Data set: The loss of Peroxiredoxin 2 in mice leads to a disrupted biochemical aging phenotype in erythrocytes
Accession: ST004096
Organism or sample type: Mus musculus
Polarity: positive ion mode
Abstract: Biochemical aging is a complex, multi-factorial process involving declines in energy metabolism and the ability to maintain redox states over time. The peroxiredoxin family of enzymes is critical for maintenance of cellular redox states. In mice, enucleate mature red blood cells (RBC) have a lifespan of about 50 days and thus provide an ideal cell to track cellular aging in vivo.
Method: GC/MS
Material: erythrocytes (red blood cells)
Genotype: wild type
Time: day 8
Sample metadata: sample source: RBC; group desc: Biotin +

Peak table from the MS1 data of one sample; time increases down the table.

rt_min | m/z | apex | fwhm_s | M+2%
17.78 | 146.2 | 1.1e5 | 1 | -
17.78 | 202.9 | 8.1e4 | 3 | -
17.78 | 91.1 | 5.9e4 | 2 | -
17.79 | 72.2 | 1.8e5 | 3 | -
17.79 | 55.2 | 7.0e4 | 1 | -
17.80 | 83.1 | 6.1e4 | 1 | -
17.80 | 134.0 | 6.0e4 | 3 | -
17.80 | 430.2 | 9.4e4 | 2 | -
17.80 | 283.7 | 6.3e4 | 2 | -
17.80 | 145.1 | 6.0e4 | 2 | -
17.81 | 145.6 | 7.4e4 | 4 | -
17.82 | 356.2 | 9.1e4 | 3 | -
17.82 | 324.7 | 1.0e5 | 3 | -
17.82 | 399.1 | 6.9e4 | 4 | -
17.82 | 357.1 | 6.2e4 | 4 | -
17.83 | 429.7 | 8.0e4 | 2 | -
17.83 | 329.0 | 6.3e4 | 2 | -
17.83 | 279.7 | 7.7e4 | 2 | -
17.83 | 400.9 | 6.0e4 | 2 | -
17.84 | 280.4 | 1.7e5 | 1 | -
17.84 | 117.1 | 6.5e4 | 5 | -
17.84 | 253.1 | 6.4e4 | 4 | -
17.84 | 66.1 | 6.2e4 | 2 | -
17.85 | 340.3 | 1.0e5 | 3 | -
17.85 | 177.1 | 1.0e5 | 4 | -
17.85 | 204.1 | 7.7e4 | 6 | -
17.85 | 295.1 | 7.0e4 | 1 | -
17.85 | 72.2 | 1.7e5 | 1 | -
17.85 | 190.7 | 1.6e5 | 2 | -
17.85 | 119.0 | 9.1e4 | 1 | -
17.85 | 194.0 | 7.0e4 | 2 | -
17.85 | 325.8 | 6.6e4 | 2 | -
17.86 | 204.7 | 1.3e5 | 4 | -
17.86 | 132.3 | 1.3e5 | 2 | -
17.86 | 222.3 | 7.3e4 | 3 | -
17.87 | 264.9 | 1.1e5 | 1 | -
17.87 | 268.2 | 9.7e4 | 2 | -
17.87 | 339.4 | 6.2e4 | 2 | -
17.88 | 415.1 | 1.1e5 | 2 | -
17.88 | 211.1 | 6.7e4 | 2 | -
17.88 | 134.0 | 8.0e4 | 3 | -
17.88 | 195.1 | 6.3e4 | 2 | -
17.89 | 205.2 | 1.4e5 | 3 | -
17.89 | 416.2 | 7.1e4 | 1 | -
17.89 | 162.6 | 6.6e4 | 2 | -
17.89 | 328.0 | 7.4e4 | 6 | -
17.90 | 203.0 | 7.5e4 | 4 | -
17.90 | 354.8 | 1.6e5 | 2 | -
17.90 | 253.1 | 8.9e4 | 2 | -
17.90 | 431.1 | 6.8e4 | 2 | -
17.91 | 95.6 | 1.3e5 | 4 | -
17.91 | 163.1 | 6.8e4 | 2 | -
17.91 | 71.9 | 8.7e4 | 2 | -
17.92 | 295.1 | 5.9e4 | 4 | -
17.92 | 278.6 | 7.3e4 | 1 | -
17.93 | 279.5 | 6.1e4 | 3 | -
17.93 | 177.4 | 6.0e4 | 1 | -
17.93 | 176.1 | 5.9e4 | 3 | -
17.94 | 203.5 | 8.0e4 | 2 | -
17.95 | 399.1 | 6.2e4 | 3 | -
17.95 | 119.2 | 6.0e4 | 2 | -
17.95 | 71.9 | 5.9e4 | 2 | -
17.95 | 356.2 | 8.5e4 | 2 | -
17.95 | 264.5 | 8.2e4 | 2 | -
17.96 | 324.3 | 7.7e4 | 2 | -
17.96 | 266.9 | 1.6e5 | 3 | -
17.96 | 401.1 | 8.9e4 | 3 | -
17.97 | 194.1 | 7.9e4 | 2 | -
17.97 | 266.1 | 7.2e4 | 3 | -
17.97 | 103.2 | 6.0e4 | 2 | -
17.97 | 339.8 | 7.4e4 | 2 | -
17.98 | 204.9 | 1.1e5 | 4 | -
17.98 | 197.1 | 5.9e4 | 1 | -
17.98 | 97.1 | 6.1e4 | 2 | -
17.99 | 279.2 | 8.0e4 | 2 | -
17.99 | 195.2 | 5.9e4 | 2 | -
18.00 | 177.2 | 8.1e4 | 1 | -
18.00 | 189.1 | 7.5e4 | 2 | -
18.02 | 179.1 | 9.4e4 | 1 | -
18.02 | 203.8 | 8.4e4 | 3 | -
